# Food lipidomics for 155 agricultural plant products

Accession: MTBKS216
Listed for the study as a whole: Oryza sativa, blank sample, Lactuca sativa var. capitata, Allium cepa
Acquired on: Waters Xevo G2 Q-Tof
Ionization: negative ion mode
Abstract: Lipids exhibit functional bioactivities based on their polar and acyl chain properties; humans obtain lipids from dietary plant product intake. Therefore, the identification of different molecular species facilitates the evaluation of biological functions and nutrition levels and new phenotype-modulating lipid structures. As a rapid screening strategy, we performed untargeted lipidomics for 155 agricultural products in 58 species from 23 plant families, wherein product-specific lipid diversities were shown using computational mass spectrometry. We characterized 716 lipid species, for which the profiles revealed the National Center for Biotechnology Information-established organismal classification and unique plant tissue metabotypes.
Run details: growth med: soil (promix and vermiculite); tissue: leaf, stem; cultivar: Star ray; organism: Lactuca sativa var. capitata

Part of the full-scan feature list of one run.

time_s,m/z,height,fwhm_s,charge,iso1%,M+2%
3,205.938,1.7e2,1,-,-,-
3,295.039,2.3e2,2,-,-,-
4,320.721,2.3e2,1,-,-,-
4,146.937,3.1e2,1,-,-,-
4,143.865,2.3e2,1,-,-,-
4,174.957,1.6e2,2,-,-,-
5,160.842,5.3e2,3,-,-,-
5,189.860,4.9e2,4,-,-,-
5,136.860,1.9e2,2,-,-,-
5,182.921,4.7e2,5,-,-,-
5,276.738,1.9e2,2,-,-,-
6,320.712,3.3e2,2,-,-,-
6,141.866,2.5e2,3,-,-,-
6,132.871,3.4e2,3,-,-,-
6,189.855,3.2e2,2,-,-,-
6,184.950,2.5e2,2,-,-,-
7,195.809,2.7e2,3,-,-,-
7,137.011,2.1e2,5,-,-,-
8,164.838,2.7e2,2,-,-,-
8,187.859,5.2e2,4,-,-,-
8,143.867,2.4e2,2,-,-,-
8,322.717,5.6e2,1,-,-,-
8,182.925,2.1e2,2,-,-,-
8,146.941,2.1e2,1,-,-,-
9,106.042,3.3e2,1,-,-,-
9,320.708,1.7e2,2,-,-,-
9,256.959,3.9e2,3,-,-,-
9,299.005,3.2e2,1,-,-,-
9,178.978,2.8e2,7,-,-,-
9,219.847,4.4e2,1,-,-,-
10,141.861,2.5e2,2,-,-,-
10,214.884,2.3e2,1,-,-,-
11,109.040,6.2e2,1,-,-,-
11,141.871,3.1e2,11,-,-,-
11,162.837,4.9e2,2,-,-,-
11,189.858,4.8e2,1,-,-,-
11,341.050,2.3e2,4,-,-,-
11,180.844,4.3e2,1,-,-,-
11,134.865,3.3e2,1,-,-,-
11,168.889,2.6e2,3,-,-,-
